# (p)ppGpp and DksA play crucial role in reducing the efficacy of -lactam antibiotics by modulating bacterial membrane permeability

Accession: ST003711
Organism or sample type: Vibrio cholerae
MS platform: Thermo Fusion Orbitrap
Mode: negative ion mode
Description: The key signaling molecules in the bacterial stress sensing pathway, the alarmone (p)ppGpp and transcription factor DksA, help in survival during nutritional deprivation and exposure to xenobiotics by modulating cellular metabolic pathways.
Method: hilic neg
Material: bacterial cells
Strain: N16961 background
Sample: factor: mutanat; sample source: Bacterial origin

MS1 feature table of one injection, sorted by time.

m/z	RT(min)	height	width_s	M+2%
109.041	1.74	9.9e3	44	-
780.288	1.74	8.8e3	19	-
157.014	1.74	8.6e3	14	-
778.290	1.74	7.9e3	16	-
159.845	1.74	7.9e3	7	-
172.007	1.74	7.8e3	12	-
161.842	1.74	7.8e3	16	-
192.034	1.74	7.7e3	7	-
326.188	1.74	7.4e3	30	-
185.057	1.74	6.7e3	16	-
112.897	1.77	4.8e4	55	-
164.836	1.77	4.1e4	25	-
144.870	1.77	3.2e4	21	-
130.889	1.77	2.7e4	16	-
222.968	1.77	2.7e4	14	-
128.892	1.77	2.6e4	18	-
208.935	1.77	2.6e4	9	-
229.029	1.77	2.5e4	21	-
138.890	1.77	1.4e4	14	-
144.923	1.77	1.3e4	7	-
409.236	1.77	1.3e4	18	-
168.832	1.77	1.2e4	9	-
158.847	1.77	1.1e4	23	-
148.864	1.77	1.0e4	21	-
202.960	1.77	9.9e3	23	-
210.932	1.77	9.2e3	7	-
132.886	1.77	8.5e3	12	-
170.997	1.77	8.3e3	9	-
221.971	1.77	8.1e3	14	-
407.221	1.77	7.0e3	9	-
435.252	1.77	6.4e3	7	-
146.867	1.79	3.2e4	21	-
166.835	1.79	2.3e4	25	-
135.971	1.79	1.0e4	35	-
173.004	1.79	6.9e3	30	-
112.017	1.82	3.4e4	14	-
312.172	1.82	1.0e4	25	-
114.894	1.82	8.5e3	23	-
182.054	1.82	5.8e3	21	-
159.939	1.85	1.1e4	18	-
111.033	1.85	9.9e3	9	-
165.019	1.88	4.0e4	12	-
148.994	1.88	1.7e4	12	-
842.986	1.88	1.4e4	44	-
138.056	1.88	1.2e4	25	-
846.979	1.88	1.1e4	43	-
111.034	1.88	9.0e3	11	-
214.908	1.91	1.3e4	46	-
703.641	1.91	1.3e4	34	-
168.067	1.91	1.3e4	16	-
683.976	1.91	1.0e4	16	-
665.643	1.91	8.9e3	23	-
161.905	1.94	1.6e4	46	-
842.320	1.94	9.6e3	32	-
218.903	1.94	9.2e3	28	-
988.322	1.94	8.8e3	28	-
849.470	1.94	6.6e3	12	-
988.987	1.94	6.3e3	14	-
844.317	1.97	2.4e4	32	-
844.983	1.97	1.9e4	43	-
300.067	1.97	1.8e4	21	-
845.649	1.97	1.6e4	41	-
227.067	1.97	1.2e4	12	-
987.656	1.97	1.1e4	34	-
950.743	1.97	9.0e3	12	-
986.326	1.97	8.2e3	12	-
791.314	1.97	8.2e3	18	-
259.041	2.00	2.5e4	16	-
702.310	2.00	1.7e4	43	-
844.237	2.00	1.4e4	37	-
843.239	2.00	1.4e4	43	-
161.009	2.00	1.3e4	41	-
951.742	2.00	1.1e4	20	-
492.310	2.00	1.1e4	12	-
480.310	2.00	1.1e4	7	-
879.653	2.03	7.6e3	11	-
843.652	2.06	1.9e4	44	-
702.975	2.06	1.8e4	43	-
949.246	2.06	1.4e4	23	-
841.741	2.06	1.2e4	30	-
505.302	2.06	1.1e4	27	-
947.749	2.06	1.1e4	14	-
700.312	2.06	1.0e4	37	-
558.970	2.06	6.5e3	20	-
298.070	2.09	4.6e4	23	-
932.260	2.09	1.3e4	32	-
506.633	2.09	1.2e4	39	-
184.986	2.09	8.5e3	9	-
945.261	2.12	1.7e4	39	-
876.760	2.12	1.7e4	16	-
526.211	2.12	1.5e4	12	-
749.668	2.12	1.4e4	34	-
918.509	2.12	8.8e3	14	-
295.052	2.15	2.7e4	18	-
800.674	2.15	2.4e4	32	-
444.656	2.15	2.0e4	28	-
749.002	2.15	1.7e4	28	-
890.011	2.15	1.7e4	34	-
979.682	2.15	1.0e4	28	-
976.020	2.15	9.5e3	20	-
976.686	2.15	9.3e3	16	-
172.098	2.15	7.0e3	11	-
783.006	2.18	4.1e4	27	-
411.983	2.18	3.2e4	27	-
552.660	2.18	3.0e4	27	-
393.278	2.18	2.8e4	46	-
551.994	2.18	2.6e4	28	-
657.335	2.18	2.0e4	25	-
701.644	2.18	1.5e4	43	-
818.342	2.18	1.4e4	32	-
700.978	2.18	1.3e4	43	-
461.658	2.18	1.3e4	28	-
693.669	2.18	1.2e4	12	-
878.757	2.18	1.2e4	28	-
505.967	2.18	1.2e4	16	-
257.078	2.18	1.1e4	14	-
568.996	2.18	8.4e3	16	-
303.980	2.21	4.6e4	30	-
460.993	2.21	4.5e4	28	-
463.988	2.21	4.0e4	27	-
500.322	2.21	4.0e4	27	-
517.990	2.21	3.9e4	30	-
436.488	2.21	3.5e4	25	-
327.486	2.21	3.4e4	23	-
461.991	2.21	3.4e4	27	-
302.981	2.21	3.0e4	23	-
250.977	2.21	2.9e4	27	-
834.013	2.21	2.9e4	25	-
730.669	2.21	2.8e4	21	-
873.342	2.21	2.8e4	32	67
489.491	2.21	2.7e4	23	-
358.980	2.21	2.6e4	23	-
299.986	2.21	2.6e4	27	-
500.988	2.21	2.5e4	34	-
490.490	2.21	2.5e4	27	-
466.984	2.21	2.1e4	25	-
384.483	2.21	2.0e4	32	-
553.991	2.21	2.0e4	32	-
216.906	2.21	1.9e4	44	-
731.334	2.21	1.9e4	32	-
515.327	2.21	1.8e4	37	-
837.258	2.21	1.8e4	28	-
305.977	2.21	1.7e4	28	-
945.345	2.21	1.6e4	32	-
819.673	2.21	1.6e4	32	-
276.480	2.21	1.6e4	30	-
839.671	2.21	1.5e4	34	-
800.008	2.21	1.5e4	23	-
163.902	2.21	1.5e4	46	-
656.669	2.21	1.3e4	30	-
519.987	2.21	1.3e4	32	-
492.487	2.21	1.3e4	34	-
876.261	2.21	1.3e4	32	-
277.478	2.21	1.2e4	21	-
842.240	2.21	1.1e4	41	-
274.483	2.21	1.1e4	21	-
413.980	2.21	1.0e4	21	-
873.674	2.21	9.7e3	25	-
847.646	2.21	8.7e3	18	-
424.247	2.24	4.3e4	21	-
407.989	2.24	4.2e4	30	-
766.670	2.24	3.4e4	27	-
660.663	2.24	2.9e4	36	-
764.673	2.24	2.7e4	27	-
874.674	2.24	2.6e4	36	-
840.503	2.24	2.5e4	20	-
891.010	2.24	2.0e4	27	-
491.488	2.24	1.7e4	23	-
661.329	2.24	1.7e4	32	-
332.479	2.24	1.6e4	28	-
434.491	2.24	1.6e4	30	-
428.985	2.24	1.5e4	28	-
353.987	2.24	1.4e4	23	-
643.661	2.24	1.4e4	28	-
904.760	2.24	1.4e4	20	-
543.493	2.24	1.3e4	30	-
304.978	2.24	1.3e4	23	-
929.764	2.24	1.3e4	27	-
680.328	2.24	1.2e4	14	-
589.992	2.24	1.0e4	16	-
639.001	2.24	9.0e3	14	-
945.012	2.27	5.2e4	34	-
980.680	2.27	5.0e4	34	-
730.003	2.27	3.5e4	28	-
480.657	2.27	3.1e4	32	-
481.323	2.27	2.9e4	27	-
874.008	2.27	2.9e4	25	-
481.989	2.27	2.6e4	27	-
842.001	2.27	2.0e4	23	-
427.654	2.27	2.0e4	27	-
513.996	2.27	1.8e4	32	-
300.984	2.27	1.8e4	25	-
446.653	2.27	1.8e4	28	-
190.037	2.27	1.8e4	28	-
501.654	2.27	1.7e4	37	-
877.759	2.27	1.6e4	32	-
942.682	2.27	1.5e4	23	-
728.672	2.27	1.4e4	28	-
950.244	2.27	1.3e4	43	-
458.996	2.27	1.1e4	36	-
